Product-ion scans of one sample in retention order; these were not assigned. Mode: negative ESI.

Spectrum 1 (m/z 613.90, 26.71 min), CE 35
LARGE, above 15% of base peak | 568.24,595.88,596.53
SMALL, below 15% | 577.36

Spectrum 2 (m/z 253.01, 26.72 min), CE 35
LARGE, above 15% of base peak | 207.07

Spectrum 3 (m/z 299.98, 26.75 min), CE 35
LARGE, above 15% of base peak | 207.15,253.26,254.02,256.08,281.32,281.96,283.14,284.14
SMALL, below 15% | 208.35,211.90,224.03,231.94,258.34,263.84

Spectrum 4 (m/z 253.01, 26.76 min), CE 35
LARGE, above 15% of base peak | 206.98
SMALL, below 15% | 209.18

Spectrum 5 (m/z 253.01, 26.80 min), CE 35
LARGE, above 15% of base peak | 207.03

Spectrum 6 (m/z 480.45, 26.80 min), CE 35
LARGE, above 15% of base peak | 427.77,435.17,436.58,462.10,471.58
SMALL, below 15% | 330.89,396.86,403.80,430.96,434.17

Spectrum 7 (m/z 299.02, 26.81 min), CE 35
LARGE, above 15% of base peak | 207.07,253.10
SMALL, below 15% | 280.98,283.09

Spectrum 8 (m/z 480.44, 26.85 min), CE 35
LARGE, above 15% of base peak | 376.11,376.94,395.02,411.81,433.80,435.02,451.99,461.66,466.87,471.23
SMALL, below 15% | 462.87

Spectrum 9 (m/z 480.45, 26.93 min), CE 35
LARGE, above 15% of base peak | 390.10,412.96,427.53,436.49,449.74,452.16,461.80,463.07,463.99,465.98,470.94
SMALL, below 15% | 335.99,433.46,435.31

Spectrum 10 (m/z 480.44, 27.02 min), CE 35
LARGE, above 15% of base peak | 418.99,466.04,471.36
SMALL, below 15% | 344.26,377.28,435.79,457.31,461.94,462.82

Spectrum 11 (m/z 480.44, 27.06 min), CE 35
LARGE, above 15% of base peak | 406.52,411.93,456.77,461.96,471.13,473.00
SMALL, below 15% | 389.79,394.09,418.97,420.77,424.13

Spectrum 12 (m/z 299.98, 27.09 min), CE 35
LARGE, above 15% of base peak | 207.04,208.12,253.02,253.93,256.19,281.43,283.11
SMALL, below 15% | 174.25,204.92,232.13,267.14,271.28,282.22

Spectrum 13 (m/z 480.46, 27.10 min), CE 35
LARGE, above 15% of base peak | 206.91,375.27,388.11,408.77,413.06,417.96,434.53,451.90,461.48,463.05

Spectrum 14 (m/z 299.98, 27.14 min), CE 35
LARGE, above 15% of base peak | 254.17,281.24,282.07,283.92
SMALL, below 15% | 207.04,208.18,255.89,257.15,261.93,263.68,280.14,283.23,300.06

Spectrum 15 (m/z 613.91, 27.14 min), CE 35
LARGE, above 15% of base peak | 524.64,549.60,567.98,578.87,595.91,603.84

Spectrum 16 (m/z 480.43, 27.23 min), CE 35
LARGE, above 15% of base peak | 169.08,231.10,313.12,344.08,404.60,415.79,434.22,461.90,462.83,465.07
SMALL, below 15% | 437.36

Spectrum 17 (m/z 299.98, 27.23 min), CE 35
LARGE, above 15% of base peak | 253.01,254.08,282.07,282.96,284.01
SMALL, below 15% | 207.14,207.93,232.17,237.17,281.34

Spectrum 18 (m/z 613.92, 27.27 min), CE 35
LARGE, above 15% of base peak | 524.72,530.13,567.87,571.12,605.13
SMALL, below 15% | 595.59

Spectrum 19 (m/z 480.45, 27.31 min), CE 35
LARGE, above 15% of base peak | 208.86,252.35,331.95,392.99,412.18,433.61,434.42,435.59,437.27,448.84,461.87,470.90,474.82

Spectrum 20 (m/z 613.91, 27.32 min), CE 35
LARGE, above 15% of base peak | 484.81,507.73,567.94,569.83,583.05,590.14

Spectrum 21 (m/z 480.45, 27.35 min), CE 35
LARGE, above 15% of base peak | 277.93,377.11,392.98,399.41,433.88,435.81,448.83,453.00,462.04,463.03
SMALL, below 15% | 340.85,434.99,436.95

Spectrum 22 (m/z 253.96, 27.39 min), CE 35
LARGE, above 15% of base peak | 207.16,208.08,235.86
SMALL, below 15% | 192.08,209.13,209.88,221.93

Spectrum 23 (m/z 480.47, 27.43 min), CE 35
LARGE, above 15% of base peak | 290.96,412.06,412.93,432.37,434.03,434.84,447.85,462.88,471.68
SMALL, below 15% | 435.83,460.02

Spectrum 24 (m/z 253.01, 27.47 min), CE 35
LARGE, above 15% of base peak | 207.02

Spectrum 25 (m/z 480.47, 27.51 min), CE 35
LARGE, above 15% of base peak | 344.28,391.18,413.96,416.84,418.49,438.14,453.78,461.96,462.90,470.74,471.55,475.88
SMALL, below 15% | 433.85,437.05

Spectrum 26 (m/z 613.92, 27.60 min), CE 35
LARGE, above 15% of base peak | 567.70,578.32,582.44,595.66,599.96
SMALL, below 15% | 499.90,529.97

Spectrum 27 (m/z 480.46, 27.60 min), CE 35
LARGE, above 15% of base peak | 260.06,333.80,377.91,432.46,433.88,434.93,449.13,459.67,462.29,462.94,463.65
SMALL, below 15% | 419.44,436.64,464.87

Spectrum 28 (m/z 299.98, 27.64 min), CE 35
LARGE, above 15% of base peak | 238.02,253.00,254.00,281.88,284.21
SMALL, below 15% | 182.11,206.98,207.92,231.95,255.90,269.02,283.17

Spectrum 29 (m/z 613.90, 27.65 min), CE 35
LARGE, above 15% of base peak | 528.06,567.97,569.95,584.75,588.59,591.02,595.72,604.86
SMALL, below 15% | 516.39

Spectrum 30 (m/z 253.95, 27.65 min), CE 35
LARGE, above 15% of base peak | 207.09,208.13,235.83
SMALL, below 15% | 191.15,209.17,221.98

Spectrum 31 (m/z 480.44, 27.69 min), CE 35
LARGE, above 15% of base peak | 252.00,329.13,389.72,433.74,435.13,457.73,461.64,471.46
SMALL, below 15% | 406.79,462.72

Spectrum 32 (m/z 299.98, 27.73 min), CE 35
LARGE, above 15% of base peak | 206.94,231.99,253.12,254.00,276.80,281.91,284.15
SMALL, below 15% | 208.01,236.91,255.83,283.10

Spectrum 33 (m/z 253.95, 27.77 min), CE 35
LARGE, above 15% of base peak | 207.06,208.08,235.95
SMALL, below 15% | 151.05,209.14,210.33,237.24

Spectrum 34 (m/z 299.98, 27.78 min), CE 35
LARGE, above 15% of base peak | 207.09,254.15,281.99,284.10
SMALL, below 15% | 231.89,253.02,257.05,272.87,281.18,282.73

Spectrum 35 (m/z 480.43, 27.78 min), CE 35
LARGE, above 15% of base peak | 233.10,318.22,378.12,434.87,435.80,442.40,461.90,471.77

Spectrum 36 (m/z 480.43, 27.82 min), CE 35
LARGE, above 15% of base peak | 435.19,436.10,462.68,471.46
SMALL, below 15% | 311.14,331.08,436.95,451.94

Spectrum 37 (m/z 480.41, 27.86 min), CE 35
LARGE, above 15% of base peak | 380.06,392.05,417.68,418.70,434.08,434.79,435.81,436.84,452.03,457.35,458.09,461.93,462.96,471.06

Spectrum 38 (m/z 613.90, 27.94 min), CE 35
LARGE, above 15% of base peak | 343.06,422.07,430.13,523.88,525.83,539.09,561.96,569.48,590.96,596.44

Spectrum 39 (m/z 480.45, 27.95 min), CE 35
LARGE, above 15% of base peak | 226.84,307.86,331.21,384.14,395.30,422.92,433.99,434.97,452.06,461.91,463.05,471.40
SMALL, below 15% | 375.26,407.77

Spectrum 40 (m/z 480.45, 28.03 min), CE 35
LARGE, above 15% of base peak | 388.03,406.30,434.04,460.01,461.77,480.36
SMALL, below 15% | 381.26,411.82,419.10,436.80

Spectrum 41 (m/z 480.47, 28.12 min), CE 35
LARGE, above 15% of base peak | 223.91,387.62,394.98,419.06,433.68,434.56,444.58,457.92,461.77
SMALL, below 15% | 168.80,321.14,411.90

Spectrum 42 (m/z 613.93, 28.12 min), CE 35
LARGE, above 15% of base peak | 566.35,567.90,585.46,596.09
SMALL, below 15% | 576.02

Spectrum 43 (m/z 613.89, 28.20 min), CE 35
LARGE, above 15% of base peak | 467.78,520.74,524.78,530.16,567.90,596.17,598.69,604.22,604.98

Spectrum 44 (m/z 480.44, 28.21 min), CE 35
LARGE, above 15% of base peak | 168.84,281.11,391.91,393.00,400.95,433.32,434.22,434.95,445.02,461.46,462.06,471.51

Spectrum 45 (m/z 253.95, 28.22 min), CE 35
LARGE, above 15% of base peak | 206.92,208.00,235.31,236.02
SMALL, below 15% | 163.20,223.81,225.96,233.00,238.96

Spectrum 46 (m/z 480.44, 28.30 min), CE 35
LARGE, above 15% of base peak | 219.22,346.99,389.22,396.81,418.97,434.14,434.97,435.73,452.80,457.37,461.76,462.98
SMALL, below 15% | 369.01,460.02

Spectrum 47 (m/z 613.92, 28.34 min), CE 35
LARGE, above 15% of base peak | 487.90,523.23,544.83,567.87,568.79,573.74,587.84,595.77,604.86

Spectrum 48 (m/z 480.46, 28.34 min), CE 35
LARGE, above 15% of base peak | 396.15,396.77,406.10,418.82,433.71,434.97,457.08,462.88,471.07

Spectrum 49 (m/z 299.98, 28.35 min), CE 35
LARGE, above 15% of base peak | 252.92,254.17,256.06,263.10,282.04,283.45,284.25
SMALL, below 15% | 207.29,223.51,238.30,251.88,274.96,293.29

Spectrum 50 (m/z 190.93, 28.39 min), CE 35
LARGE, above 15% of base peak | 146.96
SMALL, below 15% | 173.18

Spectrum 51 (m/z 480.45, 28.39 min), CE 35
LARGE, above 15% of base peak | 412.07,435.02,461.77,462.93,471.02
SMALL, below 15% | 252.11,344.03,357.60,398.92,402.17,466.10

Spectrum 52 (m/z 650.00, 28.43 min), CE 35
LARGE, above 15% of base peak | 524.85,560.11,587.82,607.39,617.00,628.22,631.80,640.51

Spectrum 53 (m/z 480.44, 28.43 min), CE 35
LARGE, above 15% of base peak | 392.79,418.77,422.60,437.03,461.66,462.62,473.16

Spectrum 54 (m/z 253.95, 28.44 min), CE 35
LARGE, above 15% of base peak | 206.99,208.16,235.95
SMALL, below 15% | 120.18,193.38,205.85,210.22,212.10,224.20,237.05

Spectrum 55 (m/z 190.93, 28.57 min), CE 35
LARGE, above 15% of base peak | 146.94
SMALL, below 15% | 173.04

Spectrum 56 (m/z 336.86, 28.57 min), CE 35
LARGE, above 15% of base peak | 191.00,292.77
SMALL, below 15% | 146.90,262.81,291.05

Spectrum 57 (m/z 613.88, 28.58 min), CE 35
LARGE, above 15% of base peak | 385.09,553.40,554.38,569.94,591.27,595.42,607.23
SMALL, below 15% | 545.82

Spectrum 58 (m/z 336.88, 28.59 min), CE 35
LARGE, above 15% of base peak | 190.89,291.14,292.98,319.31
SMALL, below 15% | 146.71,253.13,281.02,310.79,316.75

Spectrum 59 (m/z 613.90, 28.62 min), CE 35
LARGE, above 15% of base peak | 548.92,559.30,567.68,581.90,595.83,604.80

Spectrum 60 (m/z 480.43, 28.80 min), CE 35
LARGE, above 15% of base peak | 383.96,418.72,433.94,434.78,437.02,439.13,442.99,453.69,461.85,470.25

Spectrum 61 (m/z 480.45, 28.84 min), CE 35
LARGE, above 15% of base peak | 247.82,394.70,416.18,433.79,435.88,461.81,462.70
SMALL, below 15% | 314.23,333.14,359.50,392.30,412.99,417.07,460.43

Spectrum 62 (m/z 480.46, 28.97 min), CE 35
LARGE, above 15% of base peak | 292.05,345.89,395.95,408.24,433.74,434.84,435.98,436.94,457.04,461.55,480.65
SMALL, below 15% | 392.56,450.66

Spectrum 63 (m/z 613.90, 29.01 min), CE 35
LARGE, above 15% of base peak | 520.47,523.39,534.72,542.63,545.70,567.41,583.58,586.77,595.78,596.47,606.13
SMALL, below 15% | 533.29

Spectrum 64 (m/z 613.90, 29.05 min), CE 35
LARGE, above 15% of base peak | 543.36,548.96,567.80,569.30,595.76,603.65,604.84
SMALL, below 15% | 484.27,526.04,550.04,551.78,596.44

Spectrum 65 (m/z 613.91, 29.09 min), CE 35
LARGE, above 15% of base peak | 466.28,471.95,544.70,567.96,590.38,596.03
SMALL, below 15% | 526.62,551.72,569.84,578.59,600.00,602.02

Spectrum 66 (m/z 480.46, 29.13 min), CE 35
LARGE, above 15% of base peak | 169.22,343.83,360.03,383.90,399.04,402.29,433.55,434.28,453.53,457.27,462.97,480.63
SMALL, below 15% | 465.02

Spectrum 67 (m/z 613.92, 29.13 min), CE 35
LARGE, above 15% of base peak | 523.66,526.08,546.33,567.69,569.94,570.62,586.16,595.86,600.92
SMALL, below 15% | 518.92

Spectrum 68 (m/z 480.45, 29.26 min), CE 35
LARGE, above 15% of base peak | 349.87,393.03,401.37,434.15,438.64,462.07,471.77

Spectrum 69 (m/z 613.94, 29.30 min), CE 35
LARGE, above 15% of base peak | 560.14,568.02,575.44,577.82,582.93,590.21,595.60,607.58
SMALL, below 15% | 508.14

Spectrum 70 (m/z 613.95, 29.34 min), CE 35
LARGE, above 15% of base peak | 512.76,545.64,567.85,586.83,595.40,598.98,604.83
SMALL, below 15% | 525.55,527.65,537.83

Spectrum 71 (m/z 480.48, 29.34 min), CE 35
LARGE, above 15% of base peak | 334.89,388.12,427.86,433.84,435.93,436.90,443.87,452.55,457.21,461.70,462.86,470.59,471.54
SMALL, below 15% | 392.03

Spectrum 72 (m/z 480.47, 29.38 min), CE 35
LARGE, above 15% of base peak | 281.11,389.98,415.97,426.15,433.84,461.71,462.47,464.34,465.97,470.90,472.00

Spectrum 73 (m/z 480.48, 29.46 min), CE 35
LARGE, above 15% of base peak | 342.37,407.94,418.71,425.48,434.11,436.19,442.04,449.37,461.93,463.09,471.57,472.72
SMALL, below 15% | 302.13

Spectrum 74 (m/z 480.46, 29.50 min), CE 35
LARGE, above 15% of base peak | 263.04,331.25,334.70,406.96,419.46,436.98,439.40,463.06

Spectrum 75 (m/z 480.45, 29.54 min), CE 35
LARGE, above 15% of base peak | 206.90,407.03,421.16,433.87,461.71,462.72
SMALL, below 15% | 400.05,413.14,435.95

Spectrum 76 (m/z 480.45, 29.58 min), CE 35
LARGE, above 15% of base peak | 323.03,365.45,418.07,433.80,435.95,437.10,457.28,463.14,471.63
SMALL, below 15% | 398.96,412.61,434.46,462.07

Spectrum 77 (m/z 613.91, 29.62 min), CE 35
LARGE, above 15% of base peak | 463.87,501.89,529.94,542.40,545.67,552.46,556.72,567.97,595.61,605.15,613.81

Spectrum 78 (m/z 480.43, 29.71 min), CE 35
LARGE, above 15% of base peak | 331.08,383.85,390.27,412.15,433.98,435.09,436.50,445.28,447.83,462.11,463.56,465.05

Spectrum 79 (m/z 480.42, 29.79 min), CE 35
LARGE, above 15% of base peak | 301.05,344.02,390.83,433.99,435.21,436.20,462.09,463.00
SMALL, below 15% | 332.31,411.92,470.97

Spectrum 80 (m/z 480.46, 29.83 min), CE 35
LARGE, above 15% of base peak | 264.25,327.43,342.27,396.10,418.83,433.96,435.83,455.00,462.08
SMALL, below 15% | 393.35,405.87,457.51,463.29,465.81

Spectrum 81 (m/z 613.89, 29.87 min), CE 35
LARGE, above 15% of base peak | 465.83,531.14,548.44,569.33,581.39,590.89,596.64,605.00
SMALL, below 15% | 567.56,584.92

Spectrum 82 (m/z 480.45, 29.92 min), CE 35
LARGE, above 15% of base peak | 420.82,433.54,437.01,444.69,461.76,463.16,464.81,471.77

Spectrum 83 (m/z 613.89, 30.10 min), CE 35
LARGE, above 15% of base peak | 508.94,577.04,581.74,595.70,598.38
SMALL, below 15% | 539.88,545.55,548.55,568.11

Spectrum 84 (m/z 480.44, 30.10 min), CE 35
LARGE, above 15% of base peak | 280.16,392.37,408.13,419.02,427.94,433.90,434.81,436.85,461.89,463.19,471.36

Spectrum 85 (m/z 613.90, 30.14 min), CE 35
LARGE, above 15% of base peak | 522.74,567.85,595.37
SMALL, below 15% | 557.85,577.74,578.98

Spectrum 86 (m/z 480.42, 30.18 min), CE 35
LARGE, above 15% of base peak | 208.90,435.81,436.44,462.00,470.80
SMALL, below 15% | 334.88,389.87,394.97,413.00,414.98,433.90,434.73,458.45,462.81

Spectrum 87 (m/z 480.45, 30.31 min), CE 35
LARGE, above 15% of base peak | 382.06,405.89,418.90,435.45,436.78,450.12,461.73,462.64,465.33,470.86
SMALL, below 15% | 392.79,433.72,434.78,447.78

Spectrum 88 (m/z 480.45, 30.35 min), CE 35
LARGE, above 15% of base peak | 253.03,295.11,360.30,391.01,433.88,436.37,452.07,460.01,461.88,462.80,471.86
SMALL, below 15% | 403.45,405.04

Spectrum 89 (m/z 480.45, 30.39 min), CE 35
LARGE, above 15% of base peak | 395.64,433.99,434.96,441.90
SMALL, below 15% | 393.07,405.26,411.69,412.97,432.00,451.88,462.04

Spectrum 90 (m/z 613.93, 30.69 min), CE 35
LARGE, above 15% of base peak | 542.65,567.70,569.78,571.55,595.75,596.68
SMALL, below 15% | 555.57

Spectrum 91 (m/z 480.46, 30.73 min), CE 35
LARGE, above 15% of base peak | 327.18,379.89,384.26,388.06,391.94,394.50,396.35,400.07,411.41,423.75,433.94,435.87,457.69,461.91

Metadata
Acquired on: LTQ-FT (Thermo Fisher Scientific)
Sample: a blank or control run
Title: LC-MS analysis of parsley
Repository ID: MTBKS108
